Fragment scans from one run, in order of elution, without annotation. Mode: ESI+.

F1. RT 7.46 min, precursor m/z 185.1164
155.063 : 1000 / 156.069 : 711 / 144.080 : 650 / 158.958 : 590 / 153.048 : 542 / 170.082 : 506 / 115.062 : 470 / 122.059 : 470 / 119.946 : 434 / 118.972 : 398 / 169.087 : 385 / 167.824 : 229

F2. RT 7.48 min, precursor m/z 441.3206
441.320 : 1000 / 252.101 : 325 / 352.688 : 318 / 149.131 : 306 / 192.068 : 306 / 198.123 : 306 / 78.018 : 293 / 352.202 : 287 / 403.319 : 280 / 158.064 : 274 / 277.130 : 274 / 230.176 : 268 / 148.085 : 261 / 170.036 : 261 / 227.265 : 255 / 237.977 : 255 / 98.082 : 242 / 188.171 : 242 / 265.237 : 229 / 317.250 : 229 / 314.241 : 217 / 375.309 : 217 / 342.248 : 204 / 298.193 : 198 / 345.222 : 198 / 212.113 : 185 / 305.837 : 185 / 397.263 : 166

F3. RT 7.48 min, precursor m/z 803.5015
803.494 : 1000 / 246.170 : 410 / 247.172 : 356 / 117.090 : 198 / 132.993 : 192 / 329.208 : 174 / 243.958 : 165 / 424.749 : 159 / 158.956 : 156 / 341.314 : 150 / 259.188 : 147 / 319.239 : 147 / 522.417 : 144 / 255.217 : 135 / 301.213 : 135 / 204.120 : 132 / 211.995 : 132 / 61.002 : 129 / 122.105 : 129 / 269.856 : 129 / 521.362 : 129 / 612.383 : 129 / 603.423 : 126 / 232.161 : 123 / 287.203 : 123 / 288.165 : 123 / 302.189 : 123 / 243.837 : 117

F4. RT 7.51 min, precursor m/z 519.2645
519.257 : 1000 / 517.374 : 205 / 307.116 : 92 / 503.256 : 88 / 393.181 : 64 / 150.063 : 62 / 409.269 : 60 / 251.056 : 58 / 503.222 : 58 / 230.194 : 57 / 459.378 : 57 / 461.304 : 57 / 307.092 : 54 / 333.123 : 54 / 297.057 : 51 / 343.944 : 51 / 399.225 : 51 / 462.788 : 50 / 244.132 : 46 / 357.165 : 46 / 195.156 : 45 / 269.095 : 45 / 339.126 : 45 / 503.133 : 45 / 517.311 : 45 / 443.814 : 43 / 274.166 : 42 / 471.382 : 41

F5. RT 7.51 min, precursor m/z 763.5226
763.518 : 1000 / 489.309 : 442 / 612.413 : 354 / 242.843 : 347 / 372.200 : 340 / 710.014 : 333 / 737.518 : 333 / 452.243 : 326 / 247.177 : 306 / 358.309 : 306 / 409.252 : 306 / 482.404 : 299 / 742.488 : 299 / 390.272 : 279 / 477.395 : 279 / 519.255 : 272 / 595.262 : 272 / 255.207 : 265 / 240.967 : 259 / 429.285 : 259 / 538.386 : 259 / 320.866 : 252 / 489.441 : 252 / 520.269 : 252 / 359.233 : 245 / 463.234 : 245 / 475.297 : 245 / 593.719 : 245

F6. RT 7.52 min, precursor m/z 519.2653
519.260 : 1000 / 479.268 : 116 / 363.172 : 88 / 480.273 : 80 / 252.044 : 72 / 417.219 : 72 / 246.170 : 69 / 149.092 : 68 / 503.216 : 63 / 517.352 : 57 / 257.149 : 56 / 363.205 : 56 / 107.084 : 54 / 188.051 : 53 / 496.192 : 53 / 251.043 : 52 / 301.174 : 52 / 308.111 : 51 / 514.306 : 51 / 205.211 : 49 / 249.051 : 49 / 251.138 : 47 / 411.232 : 47 / 286.182 : 46 / 517.292 : 46 / 498.563 : 45 / 165.089 : 43 / 440.370 : 43

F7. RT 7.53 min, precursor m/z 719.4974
719.489 : 1000 / 519.255 : 454 / 520.270 : 351 / 411.147 : 227 / 184.893 : 192 / 101.059 : 188 / 441.222 : 188 / 492.674 : 184 / 315.184 : 181 / 448.834 : 174 / 717.426 : 174 / 381.297 : 170 / 246.129 : 167 / 269.882 : 167 / 301.703 : 160 / 518.806 : 156 / 625.425 : 156 / 649.428 : 156 / 231.070 : 152 / 293.191 : 152 / 519.346 : 152 / 554.398 : 152 / 571.373 : 149 / 549.307 : 145 / 603.379 : 145 / 707.433 : 145 / 498.293 : 142 / 540.248 : 142

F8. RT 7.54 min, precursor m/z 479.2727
479.268 : 1000 / 251.043 : 195 / 252.053 : 127 / 307.115 : 84 / 364.186 : 70 / 308.122 : 53 / 122.107 : 50 / 103.853 : 49 / 155.081 : 48 / 431.263 : 48 / 249.033 : 42 / 317.212 : 39 / 425.746 : 36 / 477.269 : 36 / 148.054 : 35 / 172.019 : 35 / 177.905 : 35 / 315.955 : 35 / 412.468 : 34 / 456.031 : 34 / 116.057 : 33 / 299.074 : 33 / 363.167 : 33 / 173.007 : 33 / 371.804 : 33 / 117.069 : 32 / 233.041 : 32 / 109.127 : 31

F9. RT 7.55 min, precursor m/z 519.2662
519.261 : 1000 / 479.269 : 458 / 480.282 : 84 / 480.258 : 78 / 363.170 : 54 / 398.021 : 52 / 517.275 : 50 / 453.353 : 49 / 517.368 : 48 / 182.103 : 43 / 184.893 : 40 / 421.261 : 39 / 516.351 : 39 / 194.975 : 38 / 409.667 : 38 / 226.956 : 38 / 479.127 : 38 / 251.052 : 37 / 478.322 : 36 / 451.698 : 35 / 255.163 : 34 / 336.189 : 34 / 337.080 : 34 / 343.930 : 34 / 513.818 : 33 / 308.101 : 33 / 311.783 : 33 / 395.195 : 33

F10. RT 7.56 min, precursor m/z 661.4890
661.483 : 1000 / 519.263 : 517 / 520.267 : 266 / 659.376 : 210 / 321.997 : 200 / 522.358 : 197 / 261.072 : 186 / 194.112 : 183 / 252.870 : 183 / 269.131 : 166 / 452.299 : 166 / 506.652 : 162 / 149.134 : 159 / 163.103 : 155 / 367.206 : 155 / 487.308 : 152 / 489.235 : 152 / 122.092 : 148 / 575.410 : 148 / 495.267 : 145 / 551.328 : 145 / 284.148 : 141 / 635.409 : 141 / 175.129 : 138 / 283.253 : 138 / 289.095 : 138 / 383.095 : 138 / 499.585 : 135

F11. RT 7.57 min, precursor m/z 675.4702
675.464 : 1000 / 101.059 : 216 / 284.155 : 216 / 409.277 : 216 / 495.281 : 203 / 516.294 : 203 / 551.310 : 199 / 629.224 : 199 / 51.004 : 186 / 369.096 : 186 / 519.246 : 182 / 672.458 : 182 / 235.087 : 165 / 672.401 : 153 / 184.888 : 148 / 265.960 : 148 / 358.140 : 148 / 612.374 : 148 / 673.460 : 148 / 346.785 : 144 / 550.250 : 144 / 616.394 : 144 / 472.178 : 140 / 629.461 : 140 / 394.175 : 136 / 538.390 : 136 / 673.573 : 136 / 284.823 : 131

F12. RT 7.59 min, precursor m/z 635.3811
251.089 : 1000 / 632.441 : 627 / 233.082 : 544 / 131.083 : 533 / 187.081 : 509 / 631.471 : 473 / 635.375 : 396 / 205.090 : 373 / 572.376 : 373 / 159.087 : 367 / 629.418 : 355 / 633.425 : 337 / 269.096 : 331 / 325.178 : 331 / 463.233 : 325 / 134.117 : 320 / 160.090 : 314 / 215.065 : 296 / 101.025 : 284 / 251.018 : 284 / 97.975 : 278 / 261.107 : 278 / 567.312 : 278 / 632.912 : 278 / 159.984 : 266 / 177.086 : 266 / 276.958 : 266 / 519.350 : 266

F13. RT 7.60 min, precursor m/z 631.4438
631.441 : 1000 / 207.112 : 145 / 137.098 : 140 / 515.328 : 140 / 585.435 : 135 / 281.050 : 133 / 215.070 : 130 / 223.090 : 128 / 115.077 : 125 / 100.085 : 118 / 285.156 : 118 / 346.807 : 115 / 591.175 : 115 / 226.941 : 113 / 251.092 : 113 / 353.256 : 113 / 438.292 : 113 / 444.716 : 113 / 445.404 : 113 / 163.083 : 111 / 151.096 : 108 / 553.391 : 108 / 575.343 : 108 / 223.147 : 106 / 265.837 : 106 / 413.272 : 106 / 435.252 : 101 / 154.000 : 98

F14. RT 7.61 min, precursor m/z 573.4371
573.437 : 1000 / 571.382 : 442 / 487.312 : 277 / 516.379 : 226 / 173.138 : 217 / 171.915 : 212 / 284.816 : 212 / 349.176 : 207 / 570.650 : 207 / 109.095 : 203 / 464.241 : 203 / 331.186 : 198 / 531.306 : 198 / 497.270 : 194 / 519.277 : 194 / 159.014 : 184 / 207.020 : 184 / 232.143 : 184 / 133.064 : 180 / 500.230 : 171 / 252.284 : 166 / 500.440 : 166 / 205.194 : 161 / 406.114 : 161 / 523.217 : 157 / 571.511 : 157 / 555.448 : 152 / 436.253 : 143

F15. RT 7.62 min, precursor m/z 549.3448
161.059 : 1000 / 133.064 : 946 / 225.076 : 489 / 549.338 : 450 / 207.064 : 406 / 189.053 : 373 / 489.318 : 373 / 134.069 : 370 / 179.073 : 321 / 115.965 : 211 / 437.210 : 198 / 377.190 : 188 / 433.255 : 185 / 151.071 : 182 / 135.078 : 170 / 208.026 : 157 / 490.362 : 157 / 226.077 : 154 / 70.021 : 149 / 474.858 : 149 / 225.017 : 146 / 236.961 : 144 / 133.034 : 141 / 281.143 : 141 / 376.187 : 141 / 135.002 : 139 / 453.967 : 139 / 175.994 : 136

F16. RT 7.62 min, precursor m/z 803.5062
803.499 : 1000 / 302.185 : 341 / 246.173 : 247 / 329.206 : 146 / 232.157 : 118 / 330.209 : 108 / 259.178 : 104 / 234.166 : 92 / 301.205 : 91 / 132.990 : 80 / 520.253 : 80 / 275.165 : 77 / 454.952 : 77 / 360.177 : 75 / 277.213 : 74 / 385.408 : 74 / 363.686 : 71 / 771.680 : 71 / 275.188 : 70 / 683.463 : 70 / 784.850 : 68 / 129.989 : 67 / 245.159 : 67 / 334.152 : 67 / 410.658 : 67 / 801.870 : 67 / 307.179 : 65 / 205.091 : 64

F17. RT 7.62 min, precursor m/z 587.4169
587.412 : 1000 / 157.112 : 132 / 519.252 : 124 / 161.058 : 112 / 520.260 : 107 / 185.129 : 103 / 539.337 : 99 / 474.771 : 95 / 242.905 : 93 / 496.276 : 89 / 516.985 : 89 / 584.790 : 89 / 135.115 : 85 / 507.378 : 85 / 541.410 : 85 / 520.290 : 83 / 560.455 : 83 / 139.041 : 81 / 155.967 : 81 / 272.163 : 81 / 421.249 : 79 / 177.163 : 77 / 256.267 : 75 / 312.187 : 75 / 247.099 : 73 / 422.990 : 73 / 560.285 : 73 / 285.814 : 71

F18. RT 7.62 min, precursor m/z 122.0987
107.072 : 1000 / 106.066 : 453 / 93.045 : 262 / 107.098 : 244 / 122.097 : 238

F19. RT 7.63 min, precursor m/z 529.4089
529.404 : 1000 / 225.076 : 339 / 161.058 : 200 / 526.870 : 197 / 186.898 : 171 / 193.098 : 158 / 331.172 : 158 / 145.083 : 152 / 328.869 : 152 / 293.122 : 148 / 105.071 : 145 / 135.043 : 145 / 151.072 : 145 / 526.299 : 145 / 115.046 : 139 / 133.066 : 139 / 184.888 : 139 / 205.182 : 135 / 243.073 : 135 / 276.117 : 135 / 527.286 : 135 / 207.071 : 132 / 117.067 : 129 / 158.960 : 129 / 179.174 : 129 / 309.692 : 129 / 390.760 : 129 / 483.296 : 129

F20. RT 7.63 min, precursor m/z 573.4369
573.434 : 1000 / 269.944 : 413 / 571.346 : 385 / 309.111 : 357 / 571.460 : 336 / 509.285 : 329 / 167.098 : 322 / 184.892 : 322 / 381.223 : 315 / 253.066 : 273 / 422.152 : 273 / 570.388 : 273 / 329.316 : 266 / 463.238 : 259 / 185.026 : 245 / 214.156 : 238 / 232.142 : 238 / 284.823 : 238 / 495.284 : 238 / 398.727 : 231 / 167.072 : 224 / 421.236 : 224 / 491.270 : 224 / 554.290 : 224 / 571.425 : 224 / 515.290 : 217 / 532.352 : 217 / 529.349 : 210

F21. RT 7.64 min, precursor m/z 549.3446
225.076 : 1000 / 207.066 : 787 / 549.336 : 756 / 489.318 : 570 / 161.061 : 543 / 490.325 : 525 / 189.061 : 502 / 208.066 : 430 / 185.087 : 403 / 115.967 : 394 / 165.051 : 389 / 133.068 : 357 / 151.076 : 348 / 281.136 : 321 / 179.072 : 308 / 507.360 : 308 / 547.367 : 308 / 183.068 : 299 / 377.189 : 294 / 144.906 : 281 / 532.282 : 281 / 533.296 : 281 / 437.206 : 276 / 131.151 : 262 / 137.062 : 262 / 95.015 : 258 / 435.268 : 258 / 492.325 : 253

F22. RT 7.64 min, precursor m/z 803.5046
803.499 : 1000 / 246.172 : 219 / 331.215 : 173 / 302.184 : 125 / 303.188 : 103 / 260.184 : 89 / 259.176 : 83 / 305.177 : 78 / 204.135 : 73 / 323.127 : 69 / 285.176 : 68 / 233.169 : 65 / 362.200 : 64 / 363.147 : 64 / 129.994 : 62 / 246.251 : 62 / 434.256 : 60 / 151.011 : 57 / 169.999 : 57 / 272.179 : 57 / 306.102 : 57 / 194.162 : 55 / 224.892 : 54 / 363.941 : 54 / 646.615 : 54 / 118.068 : 53 / 232.160 : 53 / 330.212 : 53

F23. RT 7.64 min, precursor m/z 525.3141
275.109 : 1000 / 272.248 : 908 / 153.114 : 816 / 180.113 : 763 / 148.078 : 711 / 230.165 : 711 / 255.815 : 711 / 330.209 : 684 / 464.987 : 684 / 183.079 : 645 / 357.142 : 645 / 151.070 : 632 / 283.273 : 632 / 362.279 : 605 / 184.892 : 592 / 225.068 : 592 / 255.793 : 592 / 523.597 : 592 / 189.051 : 566 / 107.074 : 553 / 523.299 : 553 / 154.979 : 540 / 229.155 : 526 / 359.089 : 526 / 167.049 : 513 / 133.067 : 500 / 167.067 : 500 / 264.126 : 500

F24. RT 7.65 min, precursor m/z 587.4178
587.410 : 1000 / 545.265 : 179 / 295.095 : 159 / 550.865 : 156 / 545.414 : 150 / 230.094 : 144 / 376.312 : 144 / 585.888 : 144 / 345.030 : 141 / 501.339 : 132 / 158.964 : 126 / 298.922 : 126 / 335.215 : 126 / 362.298 : 126 / 135.009 : 121 / 273.224 : 121 / 494.296 : 121 / 584.361 : 121 / 185.234 : 115 / 368.209 : 115 / 520.263 : 115 / 575.266 : 115 / 395.483 : 112 / 175.081 : 109 / 287.172 : 106 / 363.163 : 106 / 420.175 : 106 / 585.257 : 106

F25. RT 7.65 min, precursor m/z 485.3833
485.379 : 1000 / 119.089 : 232 / 176.134 : 190 / 259.178 : 186 / 387.732 : 179 / 245.200 : 175 / 150.859 : 171 / 292.121 : 163 / 216.118 : 156 / 238.991 : 152 / 272.199 : 152 / 363.819 : 152 / 446.224 : 152 / 156.893 : 148 / 344.143 : 148 / 460.372 : 148 / 243.122 : 141 / 479.279 : 141 / 150.095 : 137 / 184.893 : 137 / 129.067 : 133 / 405.288 : 133 / 481.168 : 129 / 366.180 : 125 / 172.108 : 122 / 387.196 : 122 / 420.208 : 122 / 446.253 : 122

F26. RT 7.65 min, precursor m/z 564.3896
258.138 : 1000 / 525.321 : 809 / 482.384 : 742 / 326.710 : 730 / 525.409 : 719 / 531.797 : 685 / 245.031 : 674 / 92.955 : 618 / 274.984 : 618 / 234.846 : 607 / 158.965 : 596 / 259.149 : 596 / 518.339 : 596 / 297.067 : 573 / 311.836 : 573 / 388.254 : 562 / 111.937 : 528 / 198.072 : 528 / 452.250 : 528 / 505.360 : 528 / 240.122 : 517 / 195.081 : 506 / 392.248 : 506 / 166.125 : 494 / 340.296 : 494 / 275.112 : 483 / 490.366 : 483 / 393.245 : 461

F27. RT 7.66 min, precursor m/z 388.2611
246.173 : 1000 / 149.027 : 700 / 347.133 : 688 / 188.100 : 675 / 370.328 : 675 / 107.053 : 663 / 73.052 : 650 / 202.220 : 650 / 232.168 : 625 / 319.214 : 625 / 136.084 : 612 / 269.242 : 612 / 179.126 : 600 / 121.030 : 562 / 115.053 : 550 / 177.112 : 550 / 159.119 : 538 / 233.162 : 525 / 217.137 : 513 / 331.175 : 513 / 200.111 : 500 / 291.074 : 500 / 234.136 : 488 / 133.103 : 475 / 149.131 : 475 / 172.978 : 475 / 252.053 : 475 / 185.099 : 462

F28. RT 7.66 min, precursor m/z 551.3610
551.355 : 1000 / 139.076 : 737 / 225.070 : 600 / 167.069 : 506 / 207.066 : 435 / 298.348 : 373 / 185.078 : 349 / 377.186 : 329 / 549.347 : 325 / 453.953 : 310 / 151.074 : 282 / 197.086 : 274 / 119.953 : 271 / 492.332 : 251 / 179.069 : 239 / 489.318 : 231 / 117.964 : 227 / 491.330 : 227 / 111.905 : 224 / 437.909 : 220 / 317.942 : 216 / 533.288 : 216 / 250.917 : 212 / 325.058 : 204 / 455.279 : 204 / 469.884 : 204 / 95.085 : 200 / 162.073 : 200

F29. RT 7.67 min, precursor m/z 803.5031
803.495 : 1000 / 246.174 : 429 / 330.214 : 291 / 233.166 : 172 / 247.173 : 160 / 329.206 : 150 / 302.225 : 131 / 258.173 : 116 / 232.170 : 115 / 302.186 : 106 / 245.173 : 95 / 519.273 : 93 / 272.199 : 87 / 801.510 : 84 / 230.145 : 83 / 239.188 : 82 / 137.163 : 80 / 218.143 : 80 / 285.129 : 80 / 636.895 : 77 / 251.214 : 74 / 635.364 : 74 / 746.947 : 74 / 325.657 : 73 / 471.793 : 73 / 779.529 : 73 / 259.180 : 71 / 159.921 : 70

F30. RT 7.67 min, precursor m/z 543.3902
543.386 : 1000 / 243.206 : 188 / 523.832 : 179 / 179.069 : 166 / 283.265 : 166 / 541.405 : 166 / 249.105 : 150 / 454.769 : 147 / 177.091 : 144 / 270.880 : 144 / 349.205 : 144 / 485.351 : 144 / 525.482 : 144 / 526.418 : 144 / 137.061 : 141 / 226.857 : 141 / 434.259 : 141 / 490.309 : 137 / 191.101 : 134 / 286.299 : 131 / 254.943 : 128 / 258.131 : 128 / 394.230 : 128 / 307.231 : 125 / 497.270 : 125 / 505.058 : 125 / 370.244 : 121 / 105.063 : 118

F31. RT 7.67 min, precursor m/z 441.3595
181.102 : 1000 / 439.326 : 984 / 177.118 : 952 / 291.679 : 904 / 239.918 : 777 / 439.239 : 762 / 75.016 : 746 / 109.068 : 714 / 316.205 : 714 / 168.157 : 698 / 177.086 : 698 / 401.250 : 698 / 197.087 : 682 / 297.088 : 682 / 232.889 : 666 / 196.979 : 650 / 233.156 : 650 / 430.527 : 650 / 210.132 : 635 / 342.186 : 635 / 192.093 : 619 / 181.054 : 603 / 142.941 : 571 / 184.891 : 571 / 329.194 : 571 / 342.215 : 571 / 425.450 : 571 / 240.066 : 555

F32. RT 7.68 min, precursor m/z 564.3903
370.259 : 1000 / 561.409 : 870 / 548.318 : 780 / 530.325 : 715 / 392.196 : 636 / 173.087 : 623 / 110.058 : 610 / 337.164 : 610 / 192.093 : 597 / 455.202 : 584 / 561.320 : 584 / 562.437 : 584 / 240.115 : 572 / 283.260 : 572 / 561.860 : 572 / 562.544 : 572 / 227.178 : 546 / 236.968 : 546 / 465.292 : 546 / 536.134 : 546 / 174.082 : 532 / 235.011 : 532 / 562.336 : 532 / 149.099 : 519 / 316.092 : 519 / 562.393 : 519 / 357.293 : 507 / 482.368 : 507

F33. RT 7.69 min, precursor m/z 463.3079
351.174 : 1000 / 423.255 : 571 / 109.106 : 474 / 209.095 : 422 / 277.103 : 422 / 375.339 : 408 / 157.043 : 385 / 374.403 : 378 / 229.162 : 370 / 297.802 : 370 / 148.119 : 356 / 231.149 : 341 / 385.166 : 333 / 149.141 : 326 / 454.757 : 326 / 246.176 : 319 / 126.031 : 311 / 241.079 : 311 / 295.105 : 311 / 227.025 : 296 / 326.203 : 296 / 461.261 : 296 / 159.102 : 289 / 173.143 : 281 / 214.127 : 281 / 146.101 : 274 / 198.905 : 274 / 294.227 : 274

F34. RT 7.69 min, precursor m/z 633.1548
633.152 : 1000 / 631.442 : 860 / 631.492 : 376 / 357.071 : 355 / 293.166 : 333 / 375.089 : 285 / 211.101 : 274 / 319.171 : 274 / 396.287 : 269 / 196.038 : 263 / 205.097 : 263 / 170.080 : 258 / 248.138 : 253 / 251.106 : 253 / 542.809 : 253 / 621.717 : 242 / 372.661 : 237 / 379.201 : 237 / 360.286 : 231 / 296.022 : 226 / 431.287 : 226 / 585.310 : 226 / 565.418 : 220 / 227.139 : 215 / 227.184 : 215 / 272.127 : 215 / 270.953 : 210 / 283.056 : 210

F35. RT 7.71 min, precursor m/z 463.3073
463.301 : 1000 / 423.261 : 812 / 291.091 : 562 / 95.089 : 542 / 141.076 : 531 / 154.994 : 521 / 347.144 : 521 / 116.851 : 510 / 134.999 : 510 / 286.245 : 510 / 351.186 : 500 / 120.086 : 490 / 446.316 : 490 / 452.256 : 490 / 459.254 : 490 / 172.110 : 469 / 366.237 : 458 / 242.158 : 438 / 246.926 : 438 / 312.152 : 438 / 419.332 : 438 / 141.056 : 427 / 243.206 : 427 / 360.736 : 427 / 443.202 : 417 / 152.082 : 406 / 109.106 : 396 / 180.089 : 396

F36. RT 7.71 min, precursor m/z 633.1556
633.152 : 1000 / 631.404 : 401 / 388.277 : 230 / 623.749 : 168 / 288.016 : 165 / 155.081 : 162 / 589.318 : 156 / 597.064 : 156 / 514.328 : 153 / 222.151 : 151 / 241.202 : 148 / 267.139 : 148 / 147.058 : 145 / 223.066 : 145 / 209.879 : 136 / 130.067 : 134 / 226.945 : 134 / 630.372 : 131 / 446.299 : 128 / 582.420 : 128 / 75.997 : 125 / 128.950 : 125 / 227.038 : 125 / 381.305 : 125 / 291.142 : 122 / 153.053 : 116 / 211.109 : 116 / 491.323 : 116

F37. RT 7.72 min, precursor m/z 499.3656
499.362 : 1000 / 184.885 : 282 / 158.966 : 168 / 175.155 : 147 / 408.077 : 147 / 224.239 : 145 / 221.123 : 134 / 195.103 : 132 / 451.338 : 129 / 477.047 : 129 / 153.997 : 121 / 202.106 : 121 / 154.088 : 119 / 391.202 : 119 / 496.343 : 119 / 369.213 : 111 / 496.307 : 111 / 497.285 : 109 / 459.343 : 106 / 483.283 : 103 / 441.193 : 101 / 479.332 : 101 / 497.367 : 98 / 268.058 : 96 / 162.144 : 93 / 221.144 : 93 / 289.267 : 88 / 443.223 : 88

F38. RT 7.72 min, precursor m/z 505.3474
393.228 : 1000 / 391.208 : 646 / 195.103 : 374 / 419.188 : 347 / 185.885 : 320 / 374.811 : 313 / 418.174 : 313 / 420.265 : 313 / 258.221 : 306 / 287.962 : 306 / 326.236 : 306 / 348.336 : 293 / 414.244 : 293 / 202.121 : 286 / 281.102 : 286 / 179.033 : 279 / 184.895 : 279 / 282.149 : 279 / 309.170 : 272 / 365.153 : 272 / 404.307 : 272 / 456.214 : 272 / 403.823 : 265 / 253.874 : 259 / 427.361 : 259 / 463.259 : 259 / 179.987 : 245 / 303.118 : 245

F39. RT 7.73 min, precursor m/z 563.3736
563.368 : 1000 / 169.092 : 494 / 519.364 : 439 / 561.396 : 439 / 221.091 : 402 / 523.403 : 402 / 199.068 : 317 / 83.099 : 311 / 187.100 : 305 / 197.087 : 305 / 309.027 : 281 / 429.285 : 281 / 457.843 : 281 / 540.396 : 281 / 158.910 : 274 / 151.072 : 268 / 420.714 : 268 / 341.328 : 262 / 369.264 : 262 / 299.208 : 256 / 388.254 : 256 / 421.216 : 256 / 547.428 : 256 / 185.899 : 250 / 505.327 : 250 / 391.200 : 244 / 521.389 : 244 / 211.141 : 238

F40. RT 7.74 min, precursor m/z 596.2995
596.291 : 1000 / 441.218 : 113 / 137.997 : 76 / 593.335 : 55 / 498.286 : 49 / 283.274 : 47 / 122.103 : 45 / 593.840 : 45 / 217.134 : 44 / 502.164 : 44 / 144.099 : 43 / 263.318 : 42 / 310.126 : 42 / 331.219 : 41 / 409.305 : 39 / 503.780 : 39 / 240.100 : 38 / 357.195 : 38 / 485.526 : 38 / 335.197 : 37 / 534.072 : 37 / 436.935 : 36 / 594.392 : 36 / 133.982 : 36 / 212.752 : 35 / 542.638 : 35 / 122.015 : 34 / 142.007 : 34

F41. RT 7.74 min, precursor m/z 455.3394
455.335 : 1000 / 325.697 : 322 / 156.081 : 310 / 209.032 : 299 / 231.164 : 287 / 250.193 : 281 / 78.040 : 270 / 345.147 : 270 / 388.003 : 270 / 101.125 : 259 / 91.053 : 253 / 229.925 : 247 / 452.269 : 247 / 140.078 : 241 / 313.176 : 236 / 411.191 : 236 / 435.235 : 236 / 227.923 : 230 / 246.167 : 230 / 355.163 : 230 / 452.413 : 230 / 280.197 : 224 / 143.093 : 218 / 404.043 : 213 / 114.987 : 207 / 111.117 : 201 / 184.885 : 190 / 267.983 : 190

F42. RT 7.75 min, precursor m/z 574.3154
116.018 : 1000 / 537.314 : 759 / 445.199 : 589 / 543.248 : 468 / 242.988 : 440 / 203.124 : 418 / 347.196 : 390 / 184.892 : 376 / 544.269 : 369 / 462.300 : 362 / 115.965 : 354 / 345.163 : 354 / 459.267 : 354 / 368.147 : 347 / 259.176 : 340 / 248.166 : 333 / 348.209 : 333 / 389.007 : 333 / 546.223 : 333 / 111.115 : 319 / 182.891 : 319 / 386.026 : 319 / 403.202 : 319 / 148.117 : 312 / 281.137 : 312 / 282.125 : 312 / 389.243 : 305 / 555.312 : 305

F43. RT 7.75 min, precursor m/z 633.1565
631.440 : 1000 / 129.994 : 525 / 248.131 : 503 / 293.171 : 387 / 294.224 : 348 / 220.121 : 337 / 633.165 : 321 / 202.140 : 309 / 122.099 : 304 / 520.290 : 298 / 184.904 : 293 / 629.908 : 293 / 463.238 : 287 / 165.937 : 282 / 222.146 : 271 / 308.146 : 265 / 193.120 : 260 / 266.140 : 260 / 161.124 : 249 / 294.179 : 249 / 295.091 : 249 / 305.166 : 249 / 371.352 : 249 / 442.335 : 249 / 185.890 : 243 / 280.167 : 243 / 320.210 : 243 / 631.373 : 243

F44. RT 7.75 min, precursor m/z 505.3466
503.327 : 1000 / 244.151 : 683 / 106.069 : 658 / 465.275 : 610 / 184.892 : 561 / 313.162 : 561 / 489.371 : 561 / 156.076 : 536 / 288.871 : 536 / 417.141 : 536 / 284.088 : 512 / 502.352 : 512 / 503.406 : 512 / 381.173 : 500 / 122.096 : 476 / 160.808 : 476 / 309.198 : 476 / 431.461 : 463 / 242.890 : 451 / 452.269 : 451 / 319.786 : 439 / 447.259 : 439 / 302.183 : 427 / 358.309 : 415 / 391.272 : 415 / 365.126 : 402 / 189.021 : 390 / 401.208 : 390

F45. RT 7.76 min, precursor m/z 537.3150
537.310 : 1000 / 184.890 : 50 / 196.970 : 50 / 248.094 : 49 / 281.314 : 49 / 434.534 : 48 / 127.854 : 47 / 227.133 : 47 / 287.726 : 47 / 330.810 : 46 / 349.146 : 46 / 521.480 : 46 / 302.858 : 45 / 378.791 : 45 / 535.301 : 45 / 253.059 : 43 / 271.090 : 43 / 285.055 : 43 / 477.686 : 43 / 535.342 : 43 / 261.107 : 42 / 318.789 : 42 / 463.259 : 42 / 274.809 : 41 / 525.337 : 41 / 171.062 : 40 / 259.194 : 40 / 362.181 : 40

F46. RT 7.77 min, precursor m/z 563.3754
563.375 : 1000 / 561.390 : 493 / 180.075 : 451 / 560.337 : 417 / 560.406 : 396 / 282.276 : 389 / 123.083 : 382 / 331.212 : 368 / 378.032 : 333 / 179.067 : 326 / 204.166 : 326 / 157.087 : 319 / 349.183 : 306 / 525.537 : 306 / 122.097 : 292 / 271.107 : 292 / 333.207 : 292 / 392.044 : 292 / 467.282 : 292 / 561.453 : 292 / 151.078 : 278 / 391.197 : 264 / 393.065 : 264 / 451.254 : 264 / 453.239 : 264 / 283.806 : 257 / 411.963 : 257 / 445.917 : 257

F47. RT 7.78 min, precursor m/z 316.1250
260.058 : 1000 / 316.124 : 955 / 105.045 : 855 / 123.082 : 735 / 197.083 : 510 / 217.025 : 485 / 107.050 : 480 / 135.116 : 465 / 230.061 : 455 / 231.055 : 435 / 222.092 : 425 / 196.075 : 395 / 168.081 : 370 / 126.012 : 365 / 103.058 : 285 / 146.104 : 285 / 190.016 : 285 / 229.060 : 280 / 272.066 : 280 / 128.015 : 270 / 158.092 : 270 / 183.066 : 270 / 117.066 : 265 / 300.104 : 265 / 249.146 : 260 / 262.048 : 260 / 261.066 : 250 / 119.087 : 245

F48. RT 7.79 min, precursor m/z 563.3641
197.083 : 1000 / 563.365 : 1000 / 239.093 : 444 / 212.203 : 370 / 142.102 : 273 / 451.236 : 269 / 503.330 : 255 / 560.425 : 255 / 560.359 : 241 / 560.392 : 236 / 198.085 : 231 / 121.067 : 227 / 263.858 : 227 / 339.115 : 222 / 133.062 : 218 / 217.014 : 213 / 494.031 : 213 / 184.894 : 208 / 199.096 : 199 / 560.705 : 199 / 151.078 : 194 / 179.068 : 194 / 241.895 : 190 / 545.112 : 190 / 448.260 : 181 / 459.450 : 176 / 449.260 : 171 / 531.036 : 171

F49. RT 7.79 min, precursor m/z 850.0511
807.997 : 1000 / 226.953 : 448 / 463.289 : 312 / 175.989 : 301 / 129.987 : 295 / 234.959 : 284 / 582.954 : 284 / 809.007 : 279 / 663.528 : 273 / 107.086 : 257 / 826.487 : 257 / 356.075 : 251 / 847.533 : 246 / 197.969 : 240 / 451.960 : 240 / 531.348 : 240 / 534.946 : 235 / 543.988 : 229 / 354.904 : 224 / 631.037 : 224 / 236.983 : 219 / 359.022 : 219 / 284.048 : 213 / 409.253 : 213 / 554.778 : 213 / 737.718 : 213 / 823.623 : 213 / 219.997 : 208

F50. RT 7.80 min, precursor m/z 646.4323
584.399 : 1000 / 320.142 : 831 / 603.411 : 708 / 643.957 : 708 / 283.126 : 685 / 646.431 : 685 / 644.404 : 663 / 123.121 : 618 / 280.150 : 596 / 616.014 : 596 / 119.084 : 573 / 177.081 : 573 / 284.132 : 573 / 250.177 : 562 / 535.922 : 550 / 188.964 : 539 / 201.143 : 539 / 228.136 : 528 / 471.309 : 528 / 474.278 : 528 / 170.119 : 517 / 274.145 : 517 / 394.230 : 517 / 558.379 : 517 / 331.190 : 505 / 616.617 : 505 / 252.879 : 494 / 292.150 : 483

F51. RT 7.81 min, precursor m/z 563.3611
197.082 : 1000 / 133.065 : 904 / 179.072 : 807 / 560.396 : 585 / 391.219 : 547 / 561.400 : 523 / 151.076 : 496 / 239.098 : 415 / 451.235 : 372 / 105.072 : 365 / 152.074 : 298 / 199.096 : 298 / 449.277 : 298 / 503.363 : 279 / 148.090 : 225 / 181.119 : 225 / 236.127 : 225 / 392.201 : 221 / 469.940 : 217 / 392.138 : 213 / 198.086 : 209 / 337.144 : 209 / 448.287 : 209 / 278.145 : 205 / 95.035 : 202 / 107.085 : 202 / 276.117 : 202 / 184.893 : 194

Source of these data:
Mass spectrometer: maXis
This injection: run type: standard; extract: methanol; dose: 10 µM
Study: NIH Pharmacologically Active Library
